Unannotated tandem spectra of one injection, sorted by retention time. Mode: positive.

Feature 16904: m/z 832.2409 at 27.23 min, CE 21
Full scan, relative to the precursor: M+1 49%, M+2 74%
<pre>
158.964 0.077
167.056 0.074
203.086 0.392
221.084 0.116
239.095 0.121
281.052 0.148
299.062 0.152
355.070 0.625
359.030 0.114
415.037 0.115
541.299 0.078
745.479 0.078
763.439 0.079
832.240 1.000
</pre>

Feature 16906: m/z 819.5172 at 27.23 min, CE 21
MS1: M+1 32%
<pre>
123.953 0.792
131.144 0.764
264.169 0.774
275.976 0.945
312.144 1.000
389.919 0.841
429.242 0.828
435.128 0.927
455.369 0.887
537.843 0.991
580.334 0.922
</pre>

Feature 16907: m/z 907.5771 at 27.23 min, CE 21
<pre>
356.069 0.051
429.086 0.047
443.169 0.349
444.174 0.266
500.236 0.080
556.299 0.100
563.231 0.054
564.232 0.082
591.568 0.047
592.226 0.084
609.231 0.135
610.238 0.190
635.826 0.045
907.576 1.000
</pre>

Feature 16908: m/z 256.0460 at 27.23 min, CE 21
<pre>
194.009 0.612
256.046 1.000
</pre>

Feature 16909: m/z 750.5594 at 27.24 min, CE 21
<pre>
88.112 1.000
170.838 0.093
184.788 0.084
300.769 0.082
376.446 0.083
413.267 0.149
450.224 0.092
483.020 0.090
503.763 0.101
562.735 0.081
564.335 0.100
641.052 0.105
648.397 0.087
750.558 0.417
</pre>

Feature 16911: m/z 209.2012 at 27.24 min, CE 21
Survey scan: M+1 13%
<pre>
127.123 0.006
149.023 0.082
167.034 0.011
209.201 1.000
</pre>

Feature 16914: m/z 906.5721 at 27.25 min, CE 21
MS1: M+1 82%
<pre>
205.123 0.052
219.174 0.087
359.029 0.036
429.088 0.057
443.132 0.039
443.170 0.577
499.233 0.142
555.295 0.194
563.227 0.123
591.220 0.136
609.233 0.267
611.357 0.034
647.284 0.053
906.572 1.000
</pre>

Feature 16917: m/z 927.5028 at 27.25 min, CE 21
<pre>
124.989 0.035
158.964 0.039
203.086 0.166
221.750 0.032
280.876 0.037
303.143 0.035
343.211 0.033
400.678 0.038
461.993 0.036
474.705 0.037
501.733 0.039
560.703 0.034
860.990 0.033
927.502 1.000
</pre>

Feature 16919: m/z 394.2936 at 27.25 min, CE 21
<pre>
53.925 0.636
57.070 0.649
64.977 0.688
102.087 0.627
149.023 0.902
150.027 0.873
151.028 0.778
152.032 0.628
169.039 0.820
195.134 0.679
209.117 1.000
226.169 0.653
329.767 0.647
</pre>

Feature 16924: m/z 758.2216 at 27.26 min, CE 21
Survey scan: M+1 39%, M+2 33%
<pre>
149.045 0.076
184.073 0.111
221.085 0.075
239.094 0.056
281.051 0.157
299.061 0.263
341.018 0.080
355.071 0.133
359.030 0.127
415.037 0.205
415.067 0.046
429.088 0.166
503.109 0.087
758.222 1.000
</pre>

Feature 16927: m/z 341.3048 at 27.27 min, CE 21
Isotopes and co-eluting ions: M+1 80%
<pre>
57.070 0.035
71.086 0.040
102.866 0.028
102.908 0.029
158.964 0.033
204.956 0.033
209.130 0.030
327.010 0.031
341.306 1.000
</pre>

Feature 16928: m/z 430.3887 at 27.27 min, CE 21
<pre>
60.081 0.266
64.977 0.165
66.973 0.067
158.964 1.000
182.101 0.056
182.924 0.059
184.223 0.071
212.249 0.053
311.295 0.062
375.451 0.081
430.389 0.153
</pre>

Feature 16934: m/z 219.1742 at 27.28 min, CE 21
<pre>
61.740 0.022
72.353 0.023
75.198 0.019
85.584 0.019
107.280 0.024
135.512 0.021
154.331 0.020
177.091 0.022
219.174 1.000
</pre>

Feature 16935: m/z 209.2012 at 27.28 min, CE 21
<pre>
54.033 0.378
96.888 0.371
109.973 0.407
150.027 1.000
159.183 0.486
195.806 0.455
</pre>

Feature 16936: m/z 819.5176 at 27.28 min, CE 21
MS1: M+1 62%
<pre>
102.859 0.175
203.085 1.000
472.091 0.187
616.356 0.178
755.243 0.202
</pre>

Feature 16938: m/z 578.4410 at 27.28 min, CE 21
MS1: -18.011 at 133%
<pre>
158.964 1.000
161.159 0.767
248.296 0.760
339.133 0.759
423.743 0.836
535.722 0.876
</pre>

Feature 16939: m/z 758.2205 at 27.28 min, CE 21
<pre>
149.045 0.245
184.073 1.000
281.052 0.510
282.051 0.217
299.061 0.868
300.062 0.407
355.070 0.294
356.072 0.281
359.030 0.395
360.031 0.213
415.038 0.279
416.038 0.460
430.090 0.271
504.107 0.239
</pre>

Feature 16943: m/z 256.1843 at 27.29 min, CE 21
<pre>
88.076 0.013
194.009 0.070
203.086 0.019
256.184 1.000
</pre>

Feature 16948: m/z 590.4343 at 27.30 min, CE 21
<pre>
99.915 0.204
102.128 1.000
125.962 0.208
126.024 0.214
289.050 0.177
544.922 0.225
590.427 0.427
</pre>

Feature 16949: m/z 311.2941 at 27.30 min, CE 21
<pre>
60.968 0.033
171.796 0.033
175.007 0.032
195.773 0.033
208.189 0.075
230.183 0.033
311.294 1.000
</pre>

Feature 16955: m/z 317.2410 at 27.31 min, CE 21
<pre>
59.052 0.230
102.128 1.000
108.042 0.224
122.981 0.223
180.227 0.235
214.759 0.219
227.917 0.279
</pre>

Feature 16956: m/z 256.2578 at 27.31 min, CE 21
<pre>
194.009 1.000
</pre>

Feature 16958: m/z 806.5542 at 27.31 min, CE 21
<pre>
168.943 0.100
202.066 0.199
202.090 0.144
206.809 0.093
311.798 0.095
383.248 0.095
413.266 0.554
414.270 0.958
415.272 1.000
416.276 0.438
633.544 0.124
788.058 0.131
</pre>

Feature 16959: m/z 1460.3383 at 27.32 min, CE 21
<pre>
194.772 0.812
225.791 0.813
260.158 0.784
318.976 0.827
645.422 0.722
917.891 1.000
</pre>

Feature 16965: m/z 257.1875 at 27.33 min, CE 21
<pre>
88.076 0.021
148.030 0.016
163.191 0.017
195.013 0.046
196.006 0.033
203.085 0.091
230.038 0.016
257.188 1.000
</pre>

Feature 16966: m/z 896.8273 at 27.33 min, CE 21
<pre>
140.817 0.915
156.884 0.944
265.288 1.000
539.050 0.972
</pre>

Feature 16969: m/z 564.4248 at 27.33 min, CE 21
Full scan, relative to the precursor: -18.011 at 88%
<pre>
113.033 0.752
117.045 0.712
158.964 1.000
232.007 0.725
262.893 0.804
</pre>

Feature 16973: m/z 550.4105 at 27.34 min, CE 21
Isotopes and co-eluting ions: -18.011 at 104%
<pre>
72.023 0.448
80.948 1.000
88.098 0.418
97.102 0.509
122.863 0.469
136.862 0.429
189.979 0.430
221.880 0.420
339.278 0.438
351.252 0.442
</pre>

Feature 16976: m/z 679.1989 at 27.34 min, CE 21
<pre>
271.730 0.102
294.833 0.093
413.266 1.000
679.200 0.366
</pre>

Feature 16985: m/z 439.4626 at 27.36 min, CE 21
<pre>
86.926 0.926
96.981 0.896
246.730 0.796
293.184 0.871
314.309 0.882
398.162 1.000
</pre>

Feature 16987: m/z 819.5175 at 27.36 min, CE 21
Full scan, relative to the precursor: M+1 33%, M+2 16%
<pre>
135.024 0.339
158.965 0.405
378.863 0.295
413.267 1.000
443.051 0.400
475.286 0.344
607.902 0.315
642.809 0.313
</pre>

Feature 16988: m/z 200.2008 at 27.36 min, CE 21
<pre>
140.143 0.309
200.201 1.000
</pre>

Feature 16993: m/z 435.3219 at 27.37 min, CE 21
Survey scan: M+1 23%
<pre>
95.869 0.424
228.835 0.417
265.208 0.487
374.026 0.346
435.323 1.000
</pre>

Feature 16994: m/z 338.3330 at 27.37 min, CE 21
<pre>
256.263 1.000
</pre>

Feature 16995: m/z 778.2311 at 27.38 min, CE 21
<pre>
104.031 0.312
118.841 0.281
123.864 0.395
321.039 0.279
357.070 0.612
778.233 1.000
</pre>

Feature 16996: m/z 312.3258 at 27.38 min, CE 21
<pre>
92.100 0.029
108.088 0.025
168.951 0.028
312.326 1.000
</pre>

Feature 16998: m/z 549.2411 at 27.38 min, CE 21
<pre>
79.876 0.229
89.916 0.242
128.169 0.261
190.978 0.296
212.066 0.218
291.105 0.268
413.266 1.000
</pre>

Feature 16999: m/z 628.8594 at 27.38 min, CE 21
<pre>
89.060 0.546
107.849 0.419
158.964 0.984
206.152 0.451
211.148 0.413
323.219 0.461
356.910 0.424
413.268 0.924
466.210 0.456
492.887 1.000
628.861 0.861
</pre>

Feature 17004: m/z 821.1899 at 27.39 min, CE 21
<pre>
158.964 0.252
178.973 0.173
189.796 0.172
277.836 0.186
413.267 1.000
429.242 0.268
430.246 0.214
430.914 0.221
431.241 0.228
446.374 0.196
451.422 0.172
664.335 0.173
725.102 0.194
807.289 0.182
</pre>

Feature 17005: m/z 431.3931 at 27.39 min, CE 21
<pre>
60.081 0.108
64.977 0.102
98.984 0.139
158.964 1.000
343.264 0.070
427.147 0.067
</pre>

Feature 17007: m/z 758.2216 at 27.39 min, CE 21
<pre>
104.120 0.084
109.091 0.081
149.045 0.100
184.073 1.000
224.241 0.091
239.095 0.107
281.051 0.139
299.062 0.208
300.061 0.082
301.059 0.083
429.091 0.096
430.089 0.090
431.086 0.165
505.104 0.113
</pre>

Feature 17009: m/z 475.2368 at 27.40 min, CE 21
<pre>
87.901 0.203
110.044 0.176
264.942 0.185
311.693 0.217
317.106 0.439
335.116 0.872
363.174 0.273
369.801 0.279
475.237 1.000
</pre>

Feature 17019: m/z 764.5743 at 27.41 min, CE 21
<pre>
102.128 1.000
128.076 0.060
183.993 0.061
226.087 0.064
281.065 0.062
352.419 0.073
413.266 0.090
458.824 0.058
492.884 0.065
499.087 0.069
764.573 0.326
</pre>

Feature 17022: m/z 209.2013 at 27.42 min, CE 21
<pre>
149.023 0.234
150.027 0.007
167.034 0.040
191.070 0.006
209.201 1.000
</pre>

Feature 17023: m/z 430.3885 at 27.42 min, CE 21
<pre>
52.911 0.076
60.081 0.606
64.978 0.103
71.025 0.064
98.984 0.067
104.046 0.070
158.964 1.000
360.030 0.088
430.389 0.228
</pre>

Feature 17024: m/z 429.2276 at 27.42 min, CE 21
<pre>
89.056 0.750
309.068 0.808
359.029 1.000
</pre>

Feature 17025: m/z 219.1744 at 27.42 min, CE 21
<pre>
89.016 0.023
103.127 0.022
219.174 1.000
</pre>

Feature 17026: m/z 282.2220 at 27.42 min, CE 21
<pre>
91.120 0.041
122.161 0.041
214.071 0.050
282.221 1.000
</pre>

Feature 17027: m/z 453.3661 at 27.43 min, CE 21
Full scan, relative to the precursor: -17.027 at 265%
<pre>
60.081 1.000
316.142 0.153
354.678 0.147
417.928 0.137
441.293 0.133
453.365 0.207
</pre>

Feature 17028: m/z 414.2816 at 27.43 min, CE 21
<pre>
171.005 0.103
189.015 0.164
190.019 0.115
301.141 0.497
302.144 1.000
</pre>

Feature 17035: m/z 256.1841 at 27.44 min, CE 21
<pre>
88.076 0.009
194.009 0.057
256.184 1.000
</pre>

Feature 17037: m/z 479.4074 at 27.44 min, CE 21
<pre>
71.086 0.042
72.951 0.022
88.112 1.000
89.115 0.235
93.128 0.022
97.123 0.027
120.105 0.021
148.161 0.025
155.908 0.023
253.823 0.024
392.288 0.025
407.493 0.025
442.294 0.023
</pre>

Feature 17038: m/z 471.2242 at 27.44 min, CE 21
<pre>
80.948 0.742
104.880 0.146
153.966 0.167
340.732 0.135
405.322 0.189
413.266 1.000
454.838 0.166
471.225 0.194
</pre>

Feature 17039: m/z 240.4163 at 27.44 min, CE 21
<pre>
89.062 0.805
140.143 1.000
154.143 0.815
215.812 0.694
228.873 0.765
</pre>

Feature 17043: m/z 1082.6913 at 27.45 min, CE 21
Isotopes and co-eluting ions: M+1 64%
<pre>
203.085 0.104
219.174 0.069
415.173 0.030
471.239 0.033
563.227 0.409
619.289 0.200
675.352 0.292
676.357 0.026
711.277 0.029
729.288 0.167
731.415 0.337
787.477 0.142
843.535 0.028
1082.692 1.000
</pre>

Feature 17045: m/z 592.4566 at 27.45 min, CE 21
<pre>
70.829 0.968
72.677 0.763
74.945 0.873
120.792 0.869
127.534 1.000
149.699 0.849
505.269 0.804
526.936 0.861
</pre>

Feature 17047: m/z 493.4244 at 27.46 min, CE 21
<pre>
57.927 0.014
85.101 0.042
102.128 1.000
103.131 0.224
115.032 0.012
158.964 0.018
212.205 0.015
213.199 0.015
217.239 0.013
272.276 0.013
318.945 0.014
343.390 0.012
432.944 0.014
</pre>

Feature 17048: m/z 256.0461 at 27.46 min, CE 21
<pre>
88.076 0.077
194.009 0.561
256.046 1.000
</pre>

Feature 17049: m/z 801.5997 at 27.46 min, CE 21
<pre>
89.688 0.267
101.334 0.256
108.720 0.318
154.433 0.261
252.608 0.287
362.543 0.266
413.266 1.000
495.963 0.310
</pre>

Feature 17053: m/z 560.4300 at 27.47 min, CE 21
<pre>
158.964 1.000
170.154 0.628
209.210 0.207
259.051 0.216
288.922 0.262
291.091 0.236
308.782 0.211
424.897 0.380
</pre>

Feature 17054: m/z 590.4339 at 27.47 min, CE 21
<pre>
66.987 0.079
71.057 0.081
75.914 0.087
102.128 1.000
118.098 0.086
174.125 0.078
191.970 0.079
333.931 0.099
353.104 0.091
373.677 0.090
409.034 0.084
433.415 0.077
548.299 0.089
590.431 0.241
</pre>

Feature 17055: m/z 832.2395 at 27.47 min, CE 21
<pre>
115.107 0.065
158.964 0.084
221.084 0.088
281.052 0.137
299.062 0.227
329.730 0.060
336.072 0.065
355.070 0.503
359.025 0.075
413.265 0.144
415.039 0.078
618.724 0.063
787.066 0.077
832.241 1.000
</pre>

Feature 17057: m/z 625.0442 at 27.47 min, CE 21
<pre>
88.112 0.657
221.085 1.000
225.074 0.592
260.933 0.676
295.104 0.700
374.975 0.617
</pre>

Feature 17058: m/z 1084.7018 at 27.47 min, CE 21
<pre>
154.043 0.143
178.215 0.116
203.085 0.752
203.096 0.116
378.774 0.127
564.228 0.189
620.297 0.166
732.420 0.169
733.423 0.179
1084.701 1.000
</pre>

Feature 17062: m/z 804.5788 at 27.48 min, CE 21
<pre>
301.141 0.052
302.144 0.027
413.266 1.000
414.270 0.995
415.272 0.021
</pre>

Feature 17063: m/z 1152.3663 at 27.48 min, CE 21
<pre>
147.051 0.904
196.792 0.776
198.917 0.853
215.257 0.812
314.700 0.795
363.878 1.000
491.041 0.932
519.256 0.868
778.351 0.978
</pre>

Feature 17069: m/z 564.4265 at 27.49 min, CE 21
<pre>
83.589 0.835
85.172 0.942
107.102 0.874
158.964 0.987
200.653 0.945
204.508 0.954
217.622 0.929
248.890 0.875
256.552 0.976
274.446 0.915
470.622 1.000
</pre>

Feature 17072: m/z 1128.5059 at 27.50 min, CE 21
<pre>
338.806 0.610
413.265 1.000
467.487 0.755
478.077 0.676
559.643 0.666
603.456 0.647
1088.185 0.709
</pre>

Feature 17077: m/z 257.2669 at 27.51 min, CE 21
<pre>
78.882 0.010
128.944 0.010
195.013 0.029
225.151 0.010
254.089 0.010
257.267 1.000
</pre>

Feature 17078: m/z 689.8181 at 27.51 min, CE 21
<pre>
94.010 0.788
106.857 0.844
171.971 0.918
172.845 1.000
314.004 0.789
418.194 0.919
541.136 0.828
675.735 0.833
</pre>

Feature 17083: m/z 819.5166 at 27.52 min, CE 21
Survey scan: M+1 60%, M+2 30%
<pre>
86.078 0.080
138.925 0.114
192.811 0.077
429.240 1.000
532.864 0.084
582.141 0.111
662.844 0.086
</pre>

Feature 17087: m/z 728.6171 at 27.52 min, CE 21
<pre>
100.913 0.939
105.144 0.879
136.830 0.961
156.081 0.859
197.864 0.995
209.909 0.890
338.283 1.000
361.382 0.921
565.338 0.911
</pre>

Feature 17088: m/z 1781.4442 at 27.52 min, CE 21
<pre>
165.006 0.879
181.874 1.000
212.205 0.850
234.440 0.815
339.004 0.782
365.810 0.810
451.508 0.807
496.716 0.895
</pre>

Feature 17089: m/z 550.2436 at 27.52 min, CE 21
<pre>
61.991 0.745
72.973 0.841
80.948 0.979
104.987 0.815
108.028 0.895
173.797 1.000
190.844 0.859
224.073 0.790
317.392 0.875
417.323 0.830
</pre>

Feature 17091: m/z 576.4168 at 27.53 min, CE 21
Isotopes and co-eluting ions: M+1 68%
<pre>
79.037 0.036
81.923 0.037
88.112 1.000
103.907 0.040
108.142 0.039
134.914 0.036
218.197 0.035
576.416 0.287
</pre>

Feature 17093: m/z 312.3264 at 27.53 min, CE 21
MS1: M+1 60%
<pre>
74.053 0.008
169.552 0.011
203.085 0.061
312.326 1.000
</pre>

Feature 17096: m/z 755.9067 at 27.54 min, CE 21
<pre>
86.096 1.000
147.119 0.919
173.986 0.806
254.983 0.940
426.922 0.956
</pre>

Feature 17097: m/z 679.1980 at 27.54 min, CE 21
<pre>
103.901 0.059
115.069 0.062
145.927 0.074
391.154 0.074
413.266 1.000
417.411 0.076
676.232 0.089
679.198 0.299
</pre>

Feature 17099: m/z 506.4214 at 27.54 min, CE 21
<pre>
102.128 0.332
116.107 1.000
174.785 0.237
212.838 0.251
</pre>

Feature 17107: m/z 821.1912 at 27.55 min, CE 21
<pre>
158.965 0.335
340.393 0.192
413.267 1.000
429.239 0.344
430.244 0.275
683.793 0.195
</pre>

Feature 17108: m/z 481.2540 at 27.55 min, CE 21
<pre>
88.112 1.000
89.115 0.334
120.115 0.214
175.994 0.209
256.290 0.212
413.267 0.306
415.911 0.298
</pre>

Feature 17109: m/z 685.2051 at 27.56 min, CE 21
<pre>
73.047 0.073
90.992 0.059
128.075 0.063
168.057 0.069
311.695 0.061
356.072 0.136
359.029 0.108
360.031 0.101
429.088 0.148
430.089 0.279
553.622 0.068
625.006 0.091
685.206 1.000
</pre>

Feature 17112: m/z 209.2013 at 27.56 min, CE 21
<pre>
149.023 0.208
150.026 0.007
167.034 0.032
191.070 0.009
209.201 1.000
</pre>

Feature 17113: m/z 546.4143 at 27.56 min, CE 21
<pre>
77.930 0.349
116.091 0.254
123.895 0.266
156.138 1.000
196.134 0.237
238.075 0.234
323.690 0.255
</pre>

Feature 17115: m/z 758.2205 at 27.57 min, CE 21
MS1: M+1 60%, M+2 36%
<pre>
149.045 0.080
184.073 0.105
221.085 0.061
225.043 0.051
239.095 0.068
281.051 0.121
299.062 0.297
341.018 0.058
355.070 0.116
359.028 0.154
415.037 0.125
429.088 0.113
503.107 0.091
758.221 1.000
</pre>

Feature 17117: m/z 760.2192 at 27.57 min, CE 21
<pre>
107.017 0.048
184.073 0.641
221.084 0.059
281.051 0.114
299.061 0.255
300.064 0.090
301.060 0.094
355.071 0.076
359.028 0.067
417.035 0.053
429.090 0.056
505.106 0.084
559.502 0.047
760.219 1.000
</pre>

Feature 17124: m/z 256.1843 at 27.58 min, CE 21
<pre>
88.076 0.011
194.009 0.074
256.184 1.000
</pre>

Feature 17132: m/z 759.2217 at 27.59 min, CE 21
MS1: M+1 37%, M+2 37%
<pre>
149.045 0.085
184.074 0.156
225.043 0.073
281.051 0.099
299.061 0.208
300.062 0.109
355.070 0.075
359.029 0.122
360.029 0.087
415.036 0.112
416.038 0.098
429.090 0.072
430.089 0.086
759.223 1.000
</pre>

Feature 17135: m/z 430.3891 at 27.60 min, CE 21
<pre>
60.081 0.258
103.971 0.053
147.993 0.070
158.964 1.000
180.059 0.064
183.022 0.054
190.072 0.062
206.860 0.058
311.294 0.071
360.027 0.089
373.450 0.058
430.389 0.198
</pre>

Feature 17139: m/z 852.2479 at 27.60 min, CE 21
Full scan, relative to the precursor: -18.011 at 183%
<pre>
110.017 0.308
268.980 0.279
285.010 0.293
355.071 0.590
479.442 0.367
638.384 0.293
678.488 0.307
852.255 1.000
</pre>

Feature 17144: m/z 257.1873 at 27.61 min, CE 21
<pre>
87.990 0.019
175.993 0.017
195.013 0.061
196.005 0.026
203.086 0.100
203.096 0.018
257.188 1.000
</pre>

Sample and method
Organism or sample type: Homo sapiens; human cytomegalovirus
Mass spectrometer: Thermo Orbitrap Exploris 240
Study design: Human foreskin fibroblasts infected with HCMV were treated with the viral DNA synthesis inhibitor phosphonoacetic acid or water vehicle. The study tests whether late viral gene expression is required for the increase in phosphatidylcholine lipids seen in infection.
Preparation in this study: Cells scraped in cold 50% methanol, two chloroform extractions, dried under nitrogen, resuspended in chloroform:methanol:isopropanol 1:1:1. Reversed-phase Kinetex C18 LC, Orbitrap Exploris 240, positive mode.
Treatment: HCMV infection with vehicle (water)
Material: cultured primary fibroblast cells
Strain: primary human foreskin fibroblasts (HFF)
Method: positive mode, reversed phase C18
Time: 72 hours post infection
Dataset: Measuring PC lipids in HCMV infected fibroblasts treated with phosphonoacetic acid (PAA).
